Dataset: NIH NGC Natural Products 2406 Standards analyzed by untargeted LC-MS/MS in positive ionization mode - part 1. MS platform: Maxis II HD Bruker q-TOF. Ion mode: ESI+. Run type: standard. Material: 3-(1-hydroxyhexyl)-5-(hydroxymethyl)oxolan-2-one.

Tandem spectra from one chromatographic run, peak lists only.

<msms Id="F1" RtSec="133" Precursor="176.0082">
<mz>76.9979 77.9907 86.0023 87.0117 95.0091 95.9995 99.0044 102.9553 104.0144 105.0091 107.9920 109.9861 116.0046 118.9956 125.0117 137.0015 138.9960 146.0079</mz>
<y>25 5 37 6 100 11 4 4 50 6 8 9 18 4 17 4 4 6</y>
</msms>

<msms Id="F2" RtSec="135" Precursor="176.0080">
<mz>76.9999 77.9873 79.0169 86.0026 86.9916 95.0084 96.0059 98.0058 102.9528 104.0122 104.9922 105.0129 107.0000 108.9936 116.0032 117.9990 137.0018 146.0081</mz>
<y>17 4 4 34 10 100 10 6 3 21 6 7 5 11 13 5 4 7</y>
</msms>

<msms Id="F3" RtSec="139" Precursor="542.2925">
<mz>93.0724 105.0384 109.0638 111.0816 123.0787 131.0849 140.0695 149.0603 165.0522 171.1147 173.0958 182.0815 200.0910 260.1245 300.1548 308.1841 438.2303 457.2236</mz>
<y>21 26 17 15 21 29 40 26 16 17 25 66 100 21 15 19 25 16</y>
</msms>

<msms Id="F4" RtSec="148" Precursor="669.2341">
<mz>131.0485 133.0618 145.0305 145.1024 161.0596 177.0542 179.0681 189.1088 191.1184 239.1219 245.1230 265.0606 271.0505 289.1057 307.1173 322.1765 325.0643 346.1009</mz>
<y>8 4 6 3 100 15 5 3 3 16 3 3 6 5 12 3 4 7</y>
</msms>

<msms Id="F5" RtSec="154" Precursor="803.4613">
<mz>93.0709 96.0803 98.0966 109.1014 133.1018 140.0671 145.1019 154.1219 157.1025 159.1165 175.1127 182.0834 200.0916 217.1219 219.1364 247.1263 310.1999 803.4683</mz>
<y>5 7 12 9 5 4 8 5 6 4 5 8 9 13 8 5 6 100</y>
</msms>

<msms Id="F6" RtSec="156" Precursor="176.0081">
<mz>76.9985 77.9915 86.0029 86.9902 95.0089 96.0097 97.9953 104.0102 105.0122 107.0047 109.9828 116.0050 118.0018 125.0156 146.0073</mz>
<y>12 2 30 6 100 10 4 10 2 5 2 23 2 3 6</y>
</msms>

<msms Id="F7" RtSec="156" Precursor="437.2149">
<mz>83.0476 108.0549 133.0623 139.0387 144.0577 145.0676 149.0593 159.0788 161.0592 168.0778 175.0764 178.0950 221.0821 235.0972 236.1046 237.1118 271.1329 287.1322</mz>
<y>25 11 15 43 16 30 12 28 14 14 63 12 49 50 31 100 11 12</y>
</msms>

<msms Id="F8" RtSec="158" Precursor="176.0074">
<mz>71.0839 76.9496 76.9974 77.9898 86.0015 86.9976 94.9535 95.0094 96.0059 98.0146 102.9535 104.0115 107.1200 116.0043 118.9939 119.9543 125.0123 146.0072</mz>
<y>4 3 10 5 28 6 4 100 11 4 5 39 4 40 4 3 11 9</y>
</msms>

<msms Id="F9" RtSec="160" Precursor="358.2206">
<mz>93.0684 109.0676 123.0815 124.0828 133.0627 133.0995 135.0836 135.1158 143.0791 148.0843 149.0593 161.0983 165.0906 187.1110 233.1172 245.1562 273.1495 291.1559</mz>
<y>53 26 100 11 13 11 18 13 12 13 13 11 22 12 90 11 41 22</y>
</msms>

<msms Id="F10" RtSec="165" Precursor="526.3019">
<mz>135.0800 140.0709 141.0740 182.0796 200.0932 230.0684 247.1317 262.1442 272.1655 273.1527 290.1725 291.1764 308.1840 309.1931 348.1475 366.1565 423.2259 441.2460</mz>
<y>35 38 31 35 40 37 100 30 47 31 63 32 41 32 34 32 32 32</y>
</msms>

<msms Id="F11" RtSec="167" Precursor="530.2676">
<mz>125.0593 155.0593 177.0933 198.0569 209.0452 215.0976 219.1327 263.0952 283.1903 304.1433 310.3432 332.1720 350.1783 415.2361 452.2081 482.2735 513.2322 530.2717</mz>
<y>4 5 5 4 4 4 5 4 5 4 6 10 4 5 8 8 9 100</y>
</msms>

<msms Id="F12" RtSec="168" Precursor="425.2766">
<mz>174.0785 175.0836 188.0946 203.1504 231.1495 232.1526</mz>
<y>50 9 4 3 100 11</y>
</msms>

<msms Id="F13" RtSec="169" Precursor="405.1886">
<mz>81.0703 111.0479 117.0691 125.0191 139.0408 144.0561 145.0864 155.0498 173.0919 199.0752 205.0933 219.1022 231.1012 238.0870 247.0990 261.1131 351.1596 405.1928</mz>
<y>11 11 21 17 27 17 12 11 14 14 14 38 16 11 13 35 12 100</y>
</msms>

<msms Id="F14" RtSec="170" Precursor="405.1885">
<mz>83.0491 95.0487 115.0589 117.0699 121.0653 123.0799 129.0694 139.0391 145.0861 158.0683 179.0756 191.0698 217.0878 219.0998 231.1014 261.1118 262.1086 405.1870</mz>
<y>72 20 27 20 21 20 22 78 64 27 23 37 27 38 22 100 24 56</y>
</msms>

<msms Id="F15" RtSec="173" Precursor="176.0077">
<mz>69.9773 76.9983 77.9873 78.9910 79.0178 86.0036 86.9933 87.9876 95.0078 95.9982 98.9781 104.0130 105.0135 106.9984 116.0052 117.0001 125.0118 146.0080</mz>
<y>3 23 6 4 3 49 9 4 100 10 4 45 4 10 6 4 5 17</y>
</msms>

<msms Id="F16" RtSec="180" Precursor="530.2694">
<mz>119.0889 120.0466 166.0902 180.0591 192.1003 194.0886 212.1138 229.0381 288.0843 299.0965 306.1500 311.1320 332.1819 333.1855 365.1488 373.1950 513.1980 530.2739</mz>
<y>3 4 2 7 4 2 4 3 3 3 3 2 63 3 3 2 2 100</y>
</msms>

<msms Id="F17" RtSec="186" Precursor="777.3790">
<mz>89.0588 95.0497 123.0802 139.0385 147.0786 151.0758 167.0705 177.0885 191.0695 205.0867 221.0807 271.1387 283.1303 301.1439 302.1478 389.1974 390.2008 601.2845</mz>
<y>6 7 5 53 11 15 11 5 12 6 10 5 14 100 15 72 12 8</y>
</msms>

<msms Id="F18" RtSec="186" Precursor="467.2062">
<mz>83.0485 93.0714 105.0691 125.0223 129.0692 139.0381 151.0752 165.0515 167.0654 179.0692 191.0694 193.0889 221.0772 283.1317 301.1444 302.1385 389.1972 390.2018</mz>
<y>11 7 8 8 7 35 11 10 11 11 15 7 14 27 78 8 100 14</y>
</msms>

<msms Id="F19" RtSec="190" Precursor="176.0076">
<mz>76.9976 86.0028 86.9964 87.9880 94.9372 95.0087 95.9998 96.9956 99.0012 100.9794 104.0145 106.9985 108.9950 116.0047 116.9959 122.0979 125.0103 146.0088</mz>
<y>31 100 10 4 4 74 20 4 4 4 39 15 5 25 5 5 13 5</y>
</msms>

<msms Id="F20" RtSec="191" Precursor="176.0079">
<mz>71.0038 76.9811 76.9978 77.9874 81.9718 86.0018 86.9916 95.0078 102.9442 104.0140 105.0165 107.9869 109.9919 116.0065 125.0099 126.0103 138.9640 146.0055</mz>
<y>4 4 8 9 3 29 21 100 3 45 4 3 5 24 7 4 5 7</y>
</msms>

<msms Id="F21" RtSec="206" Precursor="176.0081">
<mz>73.9795 76.9978 77.9771 85.9141 86.0023 86.9919 95.0080 95.1176 95.9994 96.9932 97.9954 100.0061 104.0123 116.0050 125.0133 129.0060 146.0080</mz>
<y>4 19 9 5 29 13 100 4 12 5 8 5 37 28 4 13 11</y>
</msms>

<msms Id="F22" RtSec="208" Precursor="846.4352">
<mz>85.0268 91.0555 107.0845 111.0437 119.0843 120.0880 129.0540 133.0671 135.0790 136.0825 281.1365 415.2105 416.2139 430.2806 432.2374</mz>
<y>3 3 15 5 100 10 6 3 56 6 15 93 15 3 4</y>
</msms>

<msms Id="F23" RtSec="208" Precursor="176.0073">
<mz>76.9971 86.0042 86.9905 94.9856 95.0087 95.9963 97.9972 104.0135 105.0178 107.0016 116.0054 118.9475 118.9896 119.9182 125.0095 146.0052 155.0099</mz>
<y>12 44 15 6 100 19 9 23 5 8 8 4 5 3 9 13 5</y>
</msms>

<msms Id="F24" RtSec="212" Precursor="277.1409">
<mz>91.0524 107.0472 121.0355 123.0417 149.0210 149.0584 152.0610 161.0615 167.0320 175.0390 177.0535 189.0552 191.0697 193.0435 207.0633 223.0974 231.1447 259.1326</mz>
<y>33 21 32 48 49 37 18 35 100 20 22 67 20 24 34 17 30 56</y>
</msms>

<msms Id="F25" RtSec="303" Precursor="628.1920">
<mz>73.0471 91.0576 149.0414 167.0531 207.0302 223.0638 225.0432 226.0465 266.9934 281.0538 283.0269 285.0085 297.0835 299.0609 300.0562 355.0698 356.0695 371.0944</mz>
<y>22 17 21 23 14 72 100 17 16 17 15 33 16 88 12 87 23 19</y>
</msms>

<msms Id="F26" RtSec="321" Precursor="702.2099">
<mz>73.0457 91.0566 167.0557 223.0630 225.0428 285.0094 286.0062 297.0847 299.0626 300.0674 355.0712 356.0726 359.0271 371.1019 372.1023 429.0908 430.0931 445.1212</mz>
<y>27 34 25 45 100 49 19 14 77 14 94 35 51 86 14 56 16 19</y>
</msms>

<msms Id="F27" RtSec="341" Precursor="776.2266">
<mz>73.0464 91.0567 149.0448 167.0540 223.0611 225.0423 239.0915 281.0497 285.0067 297.0846 299.0598 300.0569 355.0667 356.0659 359.0254 371.0973 372.0945 445.1194</mz>
<y>24 35 17 30 37 49 14 28 52 22 93 22 100 15 43 69 23 15</y>
</msms>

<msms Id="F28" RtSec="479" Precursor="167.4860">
<mz>78.0134 79.0028 80.0040 92.9888 97.9855 100.0024 101.0019 101.9992 102.9688 108.0147 109.0082 110.0105 111.0066 124.9889 134.9144 135.9180 138.0182 139.9220</mz>
<y>12 31 12 18 11 89 69 100 14 29 49 13 11 14 13 14 45 10</y>
</msms>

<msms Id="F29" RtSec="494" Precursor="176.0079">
<mz>76.9837 76.9980 77.9882 86.0023 86.9946 95.0098 97.0043 97.9922 99.0097 104.0111 107.0008 107.9886 108.1479 108.9958 116.0050 117.0060 125.0107 146.0068</mz>
<y>4 5 5 32 12 100 10 6 6 32 5 7 6 4 32 4 5 16</y>
</msms>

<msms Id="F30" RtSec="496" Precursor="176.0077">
<mz>76.9985 77.9814 85.9833 86.0037 86.9900 87.9980 95.0083 95.0908 95.9989 104.0129 105.0147 107.0006 107.0162 116.0045 116.9953 118.0261 124.9617 126.0127</mz>
<y>35 15 6 43 5 5 100 5 15 36 11 9 7 30 6 5 8 5</y>
</msms>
